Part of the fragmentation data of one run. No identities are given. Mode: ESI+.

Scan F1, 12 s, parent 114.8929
114.8928 (53), 96.0807 (61), 79.0543 (91), 74.0963 (70), 72.0806 (100), 69.0697 (52)

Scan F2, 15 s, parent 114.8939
96.0805 (34), 79.0541 (55), 74.0962 (39), 72.0807 (100)

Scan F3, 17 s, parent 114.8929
114.8927 (52), 96.0806 (90), 95.0489 (46), 93.9633 (32), 79.0541 (89), 74.0963 (73), 72.0807 (100), 69.0698 (50), 66.0308 (42), 54.8934 (36)

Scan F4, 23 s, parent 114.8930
96.0807 (66), 79.0543 (71), 77.8950 (36), 74.0963 (100), 74.0598 (30), 72.0807 (98)

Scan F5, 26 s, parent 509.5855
509.5837 (100), 496.7012 (2), 493.2973 (7), 492.2946 (60), 482.7637 (2), 437.2348 (5), 436.2320 (39), 435.2283 (7), 429.2960 (2), 380.1697 (28), 379.1660 (8), 324.1066 (14), 323.1040 (8), 268.0444 (9), 267.0413 (10), 150.0992 (5), 149.0957 (11), 121.1008 (2), 109.9078 (2), 100.0475 (2), 66.9720 (2), 50.9120 (2)

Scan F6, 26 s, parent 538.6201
538.6187 (100), 498.2811 (21), 497.2781 (72), 441.2166 (10), 401.2648 (8), 312.1012 (13), 217.8499 (4), 181.0813 (4), 158.0684 (4), 75.9998 (4)

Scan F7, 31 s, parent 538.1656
521.1365 (6), 505.1050 (26), 417.0338 (24), 361.0252 (11), 346.9731 (18), 345.9759 (6), 344.9754 (8), 301.0581 (100), 300.0615 (41), 299.0611 (86), 285.0264 (7), 283.0481 (11), 283.0295 (6), 281.0505 (10), 239.0946 (9), 225.0423 (6), 205.1219 (5), 169.0519 (9), 167.0552 (32), 151.0415 (7), 149.0447 (25), 91.0574 (12)

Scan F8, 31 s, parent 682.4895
665.4595 (100), 609.3969 (72), 608.3939 (16), 553.3343 (41), 552.3312 (20), 497.2715 (78), 496.2686 (60), 495.2653 (12), 441.2090 (34), 440.2061 (37), 439.2027 (11), 385.1463 (20), 384.1434 (31), 383.1400 (14), 329.0834 (11), 328.0808 (23), 327.0775 (15)

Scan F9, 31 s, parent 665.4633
665.4615 (42), 609.3968 (92), 608.3939 (19), 553.3342 (71), 552.3312 (31), 551.3281 (3), 497.2715 (100), 496.2686 (72), 495.2652 (14), 441.2089 (48), 440.2060 (54), 439.2025 (15), 385.1463 (28), 384.1434 (42), 383.1400 (18), 329.0834 (21), 328.0808 (44), 327.0775 (27)

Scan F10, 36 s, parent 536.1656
503.1066 (11), 415.0359 (13), 359.0276 (8), 344.9757 (15), 299.0610 (100), 283.0297 (8), 281.0504 (13), 239.0944 (7), 225.0425 (5), 223.0632 (3), 167.0552 (21), 149.0446 (16), 91.0574 (6)

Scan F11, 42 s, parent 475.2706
475.2720 (68), 458.3394 (55), 363.1714 (70), 362.1948 (50), 351.9927 (35), 340.7218 (37), 296.1747 (43), 251.0462 (64), 135.0804 (36), 133.1010 (42), 121.1010 (35), 120.0887 (58), 119.0854 (100), 117.0692 (31), 109.1010 (49), 107.0855 (43), 105.0694 (41), 104.9234 (29), 102.0912 (55), 101.8633 (29), 95.0854 (44), 81.0699 (32)

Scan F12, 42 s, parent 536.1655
503.1065 (11), 415.0358 (13), 359.0277 (8), 344.9757 (15), 299.0610 (100), 283.0298 (8), 281.0505 (12), 239.0945 (7), 225.0426 (5), 223.0632 (3), 167.0552 (21), 149.0446 (15), 91.0574 (6)

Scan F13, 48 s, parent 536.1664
519.1377 (3), 503.1063 (11), 415.0358 (11), 359.0276 (8), 344.9757 (14), 299.0610 (100), 284.3308 (7), 283.0296 (7), 281.0505 (13), 239.0945 (8), 225.0421 (5), 223.0629 (4), 167.0551 (19), 149.0447 (16), 91.0574 (6), 73.0468 (5)

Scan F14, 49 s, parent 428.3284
410.4350 (7), 375.2793 (41), 373.2729 (4), 357.2689 (100), 356.2658 (5), 355.2624 (16), 339.2585 (7), 321.2482 (4)

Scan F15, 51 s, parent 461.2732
390.9649 (28), 368.4256 (30), 349.2894 (100), 348.2861 (74), 335.3879 (28), 235.1657 (33), 175.1199 (28), 155.1545 (28), 140.1428 (83), 135.0803 (50), 120.0887 (74), 119.0852 (98)

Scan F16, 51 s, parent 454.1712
454.1708 (100), 408.0710 (26), 355.2620 (43), 290.0894 (20), 285.3326 (34), 284.3312 (42), 274.1883 (23), 85.1008 (23), 75.9170 (25), 71.0854 (23), 60.0772 (22), 58.9749 (22)

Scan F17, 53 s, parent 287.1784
287.1774 (100), 158.1442 (22), 112.8958 (26), 88.9786 (21), 85.1009 (21), 71.0602 (50), 58.0048 (23)

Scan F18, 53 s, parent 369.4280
369.4276 (100), 324.3328 (1), 312.2676 (18), 284.2368 (22), 255.2099 (8), 249.9690 (1), 239.1788 (2), 201.2400 (3), 183.1159 (1), 171.1166 (19), 61.9398 (1)

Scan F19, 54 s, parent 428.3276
375.2792 (41), 373.2727 (3), 357.2688 (100), 356.2650 (4), 355.2623 (19), 354.4084 (11), 339.2576 (7), 284.3304 (5), 214.1661 (3), 213.1636 (3), 160.1201 (4), 159.1166 (5), 112.8954 (3)

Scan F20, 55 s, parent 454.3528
404.3356 (23), 356.2051 (24), 305.6861 (25), 253.9361 (24), 185.1123 (23), 153.1705 (24), 114.8929 (34), 112.8953 (100), 91.1119 (21)

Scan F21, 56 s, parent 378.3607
284.3304 (100), 209.1493 (4), 114.8930 (6), 112.8957 (29)

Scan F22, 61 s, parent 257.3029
257.3028 (100), 219.1878 (5), 173.4826 (18), 173.4731 (43), 143.7287 (5), 117.1734 (5), 77.4050 (4), 72.8401 (4), 72.3873 (4), 65.0467 (4), 64.5837 (4), 63.7591 (4)

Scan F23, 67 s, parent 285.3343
285.3337 (100), 270.3347 (6), 206.2421 (5), 191.9386 (5), 148.8253 (5), 135.0090 (5), 120.9659 (12), 112.9641 (5), 112.8721 (5)

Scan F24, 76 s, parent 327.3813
327.3806 (100), 325.0451 (3), 287.2336 (3), 284.8158 (4), 141.9787 (4), 115.0883 (3), 112.8955 (10)

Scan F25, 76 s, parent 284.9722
276.8678 (78), 267.8472 (93), 218.2176 (80), 151.0533 (78), 112.8950 (88), 85.1009 (69), 71.0856 (100)

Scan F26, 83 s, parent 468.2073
299.1169 (100), 297.7487 (4), 158.0098 (3), 119.8473 (3), 112.8954 (8), 102.0305 (3), 81.0544 (3), 67.9374 (3), 51.9491 (5), 51.9479 (6)

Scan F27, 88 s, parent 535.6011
535.5989 (100), 503.1070 (3), 415.0355 (2), 359.0275 (1), 344.9750 (1), 299.0609 (14), 291.0670 (1), 285.3346 (1), 284.3299 (3), 282.3136 (2), 281.0498 (2), 253.2295 (1), 206.2332 (1), 167.0548 (3), 149.0442 (2), 148.8245 (1), 148.8138 (1), 112.8955 (1), 103.0111 (1), 91.0571 (1), 73.0467 (1), 61.0097 (1)

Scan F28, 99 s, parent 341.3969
341.3961 (100), 326.1093 (5), 289.7631 (5), 284.0790 (5), 249.9185 (5), 139.9139 (6), 112.8954 (10), 96.9214 (5), 73.9634 (5), 72.0634 (4), 57.9369 (4)

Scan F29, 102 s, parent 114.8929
96.0804 (84), 79.0541 (100), 74.0963 (60), 72.0807 (85), 69.0701 (37), 65.0007 (41), 54.0199 (32)

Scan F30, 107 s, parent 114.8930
110.0424 (30), 108.9489 (28), 97.0647 (37), 96.0806 (74), 79.0540 (100), 73.0760 (60), 72.0806 (72), 52.9583 (28)

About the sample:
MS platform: Thermo Fusion
Material: metabolite standards
Run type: standard
Method: positive ion mode
Study: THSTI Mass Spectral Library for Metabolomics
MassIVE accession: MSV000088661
